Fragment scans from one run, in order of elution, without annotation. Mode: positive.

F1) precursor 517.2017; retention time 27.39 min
485.2065 [13] | 484.2039 [188] | 469.1810 [31] | 333.1800 [12] | 332.2040 [15] | 317.1865 [59] | 302.1949 [93] | 301.1913 [999] | 300.1836 [519] | 287.1757 [170] | 285.1599 [32] | 272.1511 [29] | 258.1490 [80] | 244.1336 [74] | 243.1254 [31] | 242.1183 [15] | 232.1214 [46] | 230.1178 [14] | 173.0961 [64] | 110.0718 [15] | 86.0971 [12]

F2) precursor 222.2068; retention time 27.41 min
177.0547 [146] | 149.0235 [999] | 103.0758 [17] | 59.0500 [153]

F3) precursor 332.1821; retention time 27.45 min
296.1394 [26] | 272.1606 [19] | 264.1135 [11] | 259.1489 [56] | 258.1451 [999] | 240.1345 [40] | 230.1503 [65] | 213.1234 [16] | 199.1268 [20] | 198.1240 [268] | 187.1077 [18] | 177.0678 [14] | 155.1180 [38] | 149.0600 [11] | 149.0236 [14] | 146.0601 [10] | 144.0658 [91] | 123.0807 [11] | 118.0866 [14] | 114.0918 [48] | 98.9847 [37] | 92.0583 [11] | 91.0549 [26] | 88.0400 [18] | 72.0816 [281]

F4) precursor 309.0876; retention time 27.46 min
309.0874 [700] | 291.0772 [12] | 282.0962 [18] | 281.0926 [156] | 250.0698 [104] | 249.0663 [999] | 221.0714 [48] | 146.0240 [26] | 59.0501 [13]

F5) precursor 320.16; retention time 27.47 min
303.1343 [13] | 303.0768 [48] | 302.0926 [26] | 285.1469 [100] | 285.1238 [142] | 284.1398 [184] | 267.1128 [40] | 261.1008 [22] | 258.1128 [23] | 257.1288 [22] | 256.1299 [27] | 249.0663 [40] | 241.1336 [80] | 232.1335 [13] | 231.0965 [84] | 230.0927 [999] | 223.1233 [28] | 215.1264 [85] | 214.1229 [747] | 212.0821 [20] | 196.1126 [63] | 169.0763 [191] | 160.0758 [35] | 157.0497 [50] | 149.0238 [25] | 123.0808 [27] | 99.0809 [12] | 95.0861 [13]

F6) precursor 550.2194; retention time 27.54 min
310.1278 [21] | 309.1237 [199] | 242.1026 [26] | 226.0697 [73] | 225.0662 [999] | 211.0796 [16] | 210.0764 [306] | 106.0293 [10]

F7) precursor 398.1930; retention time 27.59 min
366.1658 [29] | 324.1550 [16] | 309.0871 [17] | 263.1797 [18] | 262.1762 [201] | 249.0660 [76] | 245.1495 [40] | 231.1537 [45] | 230.1500 [999] | 213.1235 [177] | 208.0968 [24] | 199.1271 [22] | 198.1238 [415] | 194.0814 [15] | 159.0767 [53] | 155.1179 [25] | 137.0234 [219] | 116.0710 [43] | 105.0339 [117] | 74.0971 [34] | 72.0815 [109]

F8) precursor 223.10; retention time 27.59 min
178.0581 [11] | 177.0548 [144] | 150.0268 [43] | 149.0235 [999] | 141.9588 [43] | 113.9641 [42] | 103.0758 [25] | 59.0500 [103]

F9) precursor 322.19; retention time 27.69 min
305.1118 [32] | 304.1082 [219] | 285.1429 [18] | 285.1240 [15] | 275.0811 [35] | 274.0615 [29] | 264.0771 [12] | 250.0694 [41] | 249.0662 [285] | 231.0962 [45] | 215.1265 [33] | 214.1228 [13] | 170.0792 [11] | 157.0498 [174] | 149.0235 [25] | 129.0184 [19] | 115.0394 [17] | 105.0341 [13] | 75.0641 [23] | 74.0608 [999] | 69.0707 [14] | 56.0504 [175]

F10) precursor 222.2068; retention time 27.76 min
178.1230 [10] | 177.0548 [137] | 162.0913 [15] | 149.0235 [999] | 103.0759 [17] | 101.0966 [15] | 59.0500 [146]

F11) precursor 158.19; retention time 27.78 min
158.1905 [289] | 130.0654 [28] | 117.0914 [17] | 102.0919 [27] | 97.1017 [60] | 95.0861 [14] | 59.0500 [999]

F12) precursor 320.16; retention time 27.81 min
303.0772 [30] | 302.1498 [21] | 302.0924 [34] | 290.0932 [33] | 285.1474 [93] | 285.1238 [16] | 284.1397 [172] | 271.2128 [16] | 267.1131 [38] | 257.1287 [22] | 249.0662 [105] | 241.1338 [93] | 232.1333 [23] | 231.0965 [86] | 230.0928 [999] | 223.1233 [36] | 215.1265 [63] | 214.1230 [690] | 213.0660 [28] | 204.0446 [15] | 196.1126 [64] | 185.0712 [19] | 169.0763 [169] | 160.0759 [33] | 157.0497 [22] | 144.1750 [46] | 105.0340 [29] | 97.0654 [18]

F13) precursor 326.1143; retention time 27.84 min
310.0909 [109] | 309.0874 [999] | 294.0877 [10] | 282.0959 [11] | 281.0925 [94] | 250.0699 [34] | 249.0663 [396] | 221.0712 [12] | 162.0553 [41] | 149.0238 [11] | 147.0556 [17] | 98.9848 [173] | 59.0501 [11]

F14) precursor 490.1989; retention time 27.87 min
490.1976 [16] | 310.1271 [22] | 309.1237 [169] | 226.0695 [77] | 225.0660 [999] | 182.0815 [25] | 150.0551 [100] | 116.0709 [21]

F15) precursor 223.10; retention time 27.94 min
195.1020 [14] | 177.0548 [136] | 150.0268 [39] | 149.0235 [999] | 141.9588 [32] | 113.9641 [26] | 103.0758 [20] | 59.0500 [104]

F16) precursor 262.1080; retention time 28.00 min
262.1071 [23] | 244.0975 [24] | 233.1058 [30] | 226.0865 [66] | 216.1024 [35] | 202.0864 [13] | 200.1073 [12] | 198.0916 [108] | 190.0501 [108] | 186.0552 [125] | 185.0795 [10] | 184.0759 [147] | 175.0644 [20] | 173.0430 [51] | 172.0394 [999] | 170.0965 [27] | 169.0861 [15] | 167.1069 [12] | 158.0602 [27] | 157.0497 [10] | 156.0810 [16] | 123.0807 [10] | 109.0652 [10] | 101.0602 [15] | 99.0810 [14] | 97.0653 [10] | 59.0500 [36]

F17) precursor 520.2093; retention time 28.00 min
309.1238 [178] | 300.0622 [24] | 299.0623 [60] | 281.0514 [30] | 226.0698 [64] | 225.0662 [999] | 212.0920 [28] | 199.1308 [25] | 180.0658 [177] | 167.0556 [24] | 149.0452 [37] | 73.0476 [25]

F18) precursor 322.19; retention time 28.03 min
305.1112 [26] | 304.1081 [199] | 287.0820 [12] | 275.0820 [42] | 263.0491 [13] | 257.1288 [13] | 250.0697 [37] | 249.0662 [279] | 231.0961 [15] | 215.1263 [10] | 157.0499 [94] | 149.0235 [14] | 115.0395 [11] | 105.0340 [11] | 75.0642 [23] | 74.0608 [999] | 56.0504 [137]

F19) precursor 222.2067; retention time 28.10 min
204.1024 [31] | 195.1018 [13] | 177.0549 [138] | 162.0916 [31] | 149.0236 [999] | 105.0704 [41] | 103.0760 [14] | 101.0965 [20] | 59.0500 [156]

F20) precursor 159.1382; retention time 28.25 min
159.1381 [13] | 117.0912 [11] | 114.0553 [10] | 102.0918 [11] | 97.1017 [49] | 95.0860 [12] | 60.0533 [29] | 59.0500 [999]

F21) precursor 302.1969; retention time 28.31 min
279.1128 [47] | 262.1046 [85] | 261.1014 [999] | 258.1490 [17] | 257.1286 [139] | 256.0974 [22] | 251.1169 [79] | 249.1489 [43] | 244.1339 [41] | 234.1102 [51] | 233.1065 [692] | 230.1189 [20] | 225.0666 [18] | 215.0962 [99] | 209.1177 [48] | 193.0754 [56] | 175.0646 [228] | 139.1118 [20] | 123.0809 [77] | 121.1015 [25] | 117.0231 [24] | 113.0604 [20] | 109.0655 [17] | 104.1076 [38] | 101.0604 [19] | 97.0656 [25] | 95.0862 [49] | 67.0551 [17]

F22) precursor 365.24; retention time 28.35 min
347.1275 [31] | 319.1328 [24] | 291.1383 [16] | 288.1556 [70] | 277.0866 [11] | 265.0864 [15] | 257.1332 [71] | 256.1295 [999] | 243.1020 [17] | 242.1141 [14] | 225.1074 [12] | 224.1033 [215] | 213.1237 [28] | 121.0288 [155] | 116.0710 [35] | 98.0607 [121] | 88.0764 [16]

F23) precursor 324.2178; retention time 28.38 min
307.0722 [47] | 280.0990 [22] | 279.0965 [585] | 278.0928 [888] | 268.1085 [52] | 261.0434 [17] | 250.0699 [61] | 249.0663 [242] | 196.1124 [110] | 191.1067 [18] | 157.0498 [15] | 150.0271 [27] | 149.0236 [999] | 131.0708 [16] | 123.0810 [27] | 115.0758 [18] | 109.1017 [19] | 101.0603 [26] | 97.0655 [77] | 95.0862 [50] | 95.0498 [16] | 86.0970 [16] | 85.0654 [15] | 81.0706 [24] | 74.0609 [47] | 69.0708 [15] | 59.0501 [59] | 57.0708 [109]

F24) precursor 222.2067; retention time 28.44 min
205.0863 [45] | 204.1022 [51] | 177.1488 [11] | 177.0548 [159] | 168.0370 [12] | 163.0392 [86] | 161.0962 [30] | 151.0391 [50] | 149.0236 [999] | 119.0496 [49] | 107.0496 [13] | 105.0704 [61] | 103.0759 [10] | 101.0967 [18] | 91.0550 [18] | 59.0500 [138]

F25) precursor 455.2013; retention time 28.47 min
455.2016 [13] | 405.1088 [12] | 398.1428 [23] | 302.1752 [13] | 279.0960 [183] | 278.0926 [558] | 272.1835 [18] | 271.1807 [187] | 249.0663 [38] | 245.1367 [37] | 244.1333 [112] | 228.1386 [32] | 215.1263 [95] | 214.1228 [999] | 203.0745 [10] | 200.1072 [122] | 185.0269 [56] | 167.0162 [47] | 98.0969 [35] | 86.0971 [12]

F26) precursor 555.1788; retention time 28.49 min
279.0961 [87] | 278.0926 [999] | 249.0662 [53] | 226.0693 [12] | 225.0659 [10] | 176.1224 [18] | 175.1192 [211] | 157.0497 [12] | 116.0710 [19] | 112.0874 [32] | 105.0340 [18] | 70.0659 [107] | 60.0565 [20]

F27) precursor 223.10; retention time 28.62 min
223.0968 [152] | 205.0863 [32] | 177.0549 [123] | 163.0392 [45] | 161.0962 [16] | 151.0392 [33] | 150.0269 [45] | 149.0236 [999] | 141.9590 [30] | 119.0496 [28] | 113.9642 [21] | 105.0705 [11] | 103.0760 [18] | 91.0549 [11] | 59.0501 [77]

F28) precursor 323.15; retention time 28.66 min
307.0719 [518] | 279.0962 [93] | 279.0772 [41] | 278.0930 [999] | 268.1082 [16] | 263.0821 [447] | 258.1350 [43] | 257.1331 [12] | 256.1294 [14] | 249.0663 [47] | 248.0587 [11] | 235.0871 [84] | 226.1085 [11] | 196.1126 [12] | 157.0500 [56] | 149.0238 [44] | 146.0240 [15] | 98.0607 [25]

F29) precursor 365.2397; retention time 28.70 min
288.1558 [67] | 276.0773 [12] | 257.1331 [72] | 256.1295 [999] | 225.1071 [17] | 224.1033 [220] | 213.1237 [34] | 212.1398 [16] | 121.0289 [12] | 116.0711 [39] | 98.0607 [141]

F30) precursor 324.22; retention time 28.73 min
308.0750 [183] | 307.0716 [999] | 280.0800 [15] | 279.0958 [34] | 279.0768 [101] | 278.0928 [49] | 264.0853 [151] | 263.0818 [937] | 249.0662 [12] | 248.0583 [28] | 236.0905 [25] | 235.0869 [177] | 234.0791 [22] | 149.0235 [32] | 146.0238 [41]

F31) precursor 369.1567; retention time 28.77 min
351.2673 [11] | 324.0977 [34] | 308.0747 [117] | 307.0714 [999] | 279.0764 [19] | 264.0855 [21] | 263.0816 [239] | 249.0660 [14] | 235.0868 [37]

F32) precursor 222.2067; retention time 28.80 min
205.0863 [22] | 178.1229 [10] | 177.0549 [146] | 163.0390 [31] | 151.0394 [17] | 149.0236 [999] | 119.0496 [23] | 103.0759 [18] | 101.0968 [15] | 59.0500 [138]

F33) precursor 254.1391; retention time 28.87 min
254.1389 [65] | 237.1125 [58] | 220.1053 [84] | 219.1020 [999] | 197.1177 [25] | 192.1103 [48] | 191.1069 [863] | 191.0592 [24] | 179.1068 [20] | 177.0550 [96] | 174.0998 [52] | 173.0964 [697] | 163.0755 [16] | 137.0963 [25] | 133.0174 [11] | 132.0528 [33] | 131.0495 [406] | 123.0808 [30] | 121.1015 [21] | 111.0444 [16] | 109.1017 [34] | 109.0653 [18] | 97.0653 [17] | 95.0861 [38] | 93.0704 [16] | 83.0864 [14] | 81.0706 [22] | 69.0707 [29]

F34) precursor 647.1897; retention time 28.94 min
324.0975 [41] | 308.0749 [135] | 307.0714 [999] | 279.0766 [22] | 264.0851 [27] | 263.0817 [270] | 235.0864 [39] | 146.0238 [13]

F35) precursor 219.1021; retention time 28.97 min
219.1022 [100] | 185.1175 [22] | 183.1021 [21] | 177.0551 [21] | 174.0997 [85] | 173.0964 [999] | 155.0857 [46] | 151.0756 [25] | 145.1016 [31] | 132.0528 [25] | 131.0495 [414] | 125.0964 [46] | 123.0808 [24] | 113.0602 [24] | 109.1017 [20] | 107.0861 [18] | 101.0967 [49] | 95.0861 [25] | 89.0604 [208] | 87.0811 [54] | 83.0863 [41] | 81.0707 [27] | 71.0499 [27] | 69.0707 [25] | 60.0534 [29] | 59.0500 [616] | 57.0708 [63] | 55.0552 [34]

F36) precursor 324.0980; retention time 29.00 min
308.0748 [110] | 307.0714 [999] | 280.0797 [11] | 279.0766 [100] | 264.0852 [83] | 263.0817 [961] | 248.0583 [25] | 236.0901 [13] | 235.0867 [178] | 234.0790 [23] | 146.0238 [44]

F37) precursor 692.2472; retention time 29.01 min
325.1018 [14] | 324.0980 [175] | 308.0752 [100] | 307.0717 [999] | 263.0820 [92] | 235.0871 [15]

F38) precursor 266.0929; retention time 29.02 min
266.0928 [389] | 250.0697 [67] | 249.0662 [999] | 248.0819 [24] | 239.0817 [59] | 225.0660 [10] | 207.0656 [13] | 180.9948 [12] | 177.0916 [14] | 149.0235 [29] | 146.0239 [30] | 121.9667 [16] | 120.0448 [44] | 103.9561 [16] | 101.0601 [11] | 98.9847 [43] | 88.0764 [17] | 59.0501 [15]

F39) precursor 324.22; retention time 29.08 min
308.0749 [167] | 307.0715 [999] | 280.0805 [16] | 279.0766 [103] | 264.0851 [143] | 263.0817 [931] | 248.0581 [22] | 236.0902 [24] | 235.0868 [182] | 234.0788 [22] | 146.0238 [42] | 130.0290 [10]

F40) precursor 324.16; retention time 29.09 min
308.0749 [151] | 307.0714 [999] | 280.0798 [12] | 279.0765 [101] | 264.0851 [115] | 263.0817 [965] | 248.0581 [28] | 236.0904 [21] | 235.0868 [170] | 234.0789 [23] | 146.0238 [43]

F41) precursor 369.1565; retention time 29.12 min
324.0978 [33] | 308.0748 [113] | 307.0715 [999] | 279.0765 [19] | 264.0852 [25] | 263.0817 [238] | 235.0868 [36]

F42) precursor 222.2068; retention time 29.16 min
205.0863 [23] | 178.1228 [16] | 177.0548 [150] | 163.0391 [12] | 161.0963 [14] | 151.0391 [20] | 149.0235 [999] | 119.0495 [16] | 103.0758 [13] | 69.0707 [14] | 59.0500 [114]

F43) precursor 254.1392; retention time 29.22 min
254.1391 [61] | 237.1125 [90] | 222.0401 [28] | 219.1018 [182] | 197.1174 [51] | 195.1018 [29] | 192.1102 [48] | 191.1069 [999] | 191.0593 [57] | 179.1067 [27] | 173.0965 [121] | 163.0757 [27] | 135.1171 [27] | 131.0494 [45] | 125.0965 [30] | 123.0809 [29] | 121.1018 [42] | 111.0446 [28] | 109.1017 [37] | 107.0860 [35] | 97.1017 [28] | 97.0654 [30] | 95.0862 [47] | 87.0448 [32] | 81.0706 [57] | 69.0707 [38] | 59.0500 [26] | 57.0708 [26]

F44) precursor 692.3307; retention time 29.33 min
537.2352 [51] | 440.1825 [15] | 425.1906 [130] | 424.1878 [999] | 394.1768 [41] | 328.1346 [19] | 327.1334 [121] | 325.0997 [12] | 324.0984 [161] | 309.1241 [41] | 308.0753 [112] | 307.0717 [831] | 281.1289 [69] | 265.1338 [53] | 263.0818 [88] | 254.1379 [16] | 253.1340 [321] | 110.0718 [45] | 86.0608 [36]

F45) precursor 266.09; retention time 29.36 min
266.0929 [347] | 250.0698 [54] | 249.0662 [999] | 248.0822 [12] | 239.0818 [115] | 149.0237 [14] | 146.0239 [54] | 120.0448 [84] | 98.9848 [29] | 88.0764 [16]

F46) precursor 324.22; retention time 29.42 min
308.0750 [168] | 307.0715 [999] | 280.0800 [17] | 279.0767 [106] | 274.0611 [23] | 264.0852 [141] | 263.0818 [941] | 249.0661 [16] | 248.0583 [25] | 236.0904 [25] | 235.0869 [177] | 234.0792 [24] | 149.0236 [47] | 146.0238 [44]

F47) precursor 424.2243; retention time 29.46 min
424.2227 [18] | 307.0720 [19] | 288.1788 [12] | 287.1758 [81] | 270.1491 [26] | 259.1525 [20] | 258.1492 [193] | 245.1371 [95] | 244.1335 [999] | 233.1286 [59] | 230.1178 [77] | 218.1178 [14] | 205.1056 [14] | 204.1022 [168] | 120.0812 [25] | 120.0448 [27] | 86.0971 [62] | 72.0816 [20] | 70.0660 [12]

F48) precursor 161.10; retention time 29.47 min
161.0963 [999] | 143.0858 [17] | 134.0682 [40] | 133.0651 [664] | 128.0624 [7] | 119.0859 [31] | 118.0736 [21] | 117.0703 [28] | 115.0547 [7] | 114.0919 [10] | 105.0705 [15] | 101.0602 [12] | 100.0763 [11] | 91.0550 [7] | 87.0448 [17] | 84.9604 [8] | 61.0542 [15] | 60.0534 [133] | 59.0500 [242]

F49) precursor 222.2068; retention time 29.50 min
205.0864 [15] | 177.0549 [155] | 163.0392 [14] | 161.0962 [14] | 151.0391 [13] | 149.0236 [999] | 119.0496 [14] | 109.1016 [15] | 103.0759 [10] | 101.0967 [11] | 59.0500 [137]

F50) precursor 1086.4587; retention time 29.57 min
873.3276 [38] | 872.3259 [202] | 845.3364 [51] | 844.3303 [204] | 826.3217 [83] | 817.3393 [41] | 816.3333 [137] | 709.2614 [200] | 691.2519 [56] | 681.2673 [148] | 665.2347 [39] | 663.2565 [113] | 637.2398 [46] | 572.2036 [130] | 554.1923 [116] | 526.1977 [111] | 471.1556 [72] | 301.1296 [62] | 282.1129 [67] | 273.1354 [80] | 265.0932 [92] | 239.1142 [55] | 237.0986 [149] | 211.1192 [41] | 136.0759 [45] | 110.0718 [999] | 93.0453 [40] | 83.0611 [45]

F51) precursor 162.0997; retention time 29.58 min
162.0996 [500] | 145.0650 [29] | 143.0858 [22] | 134.0684 [264] | 133.0651 [999] | 128.0625 [11] | 119.0860 [30] | 117.0702 [14] | 107.0708 [18] | 105.0704 [16] | 105.0340 [226] | 91.0549 [16] | 89.0604 [104] | 87.0447 [15] | 83.0862 [20] | 59.0500 [21] | 57.0708 [46]

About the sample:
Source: Aspergillus terreus
Mass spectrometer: Q Exactive
Data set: FAC-MS A terreus
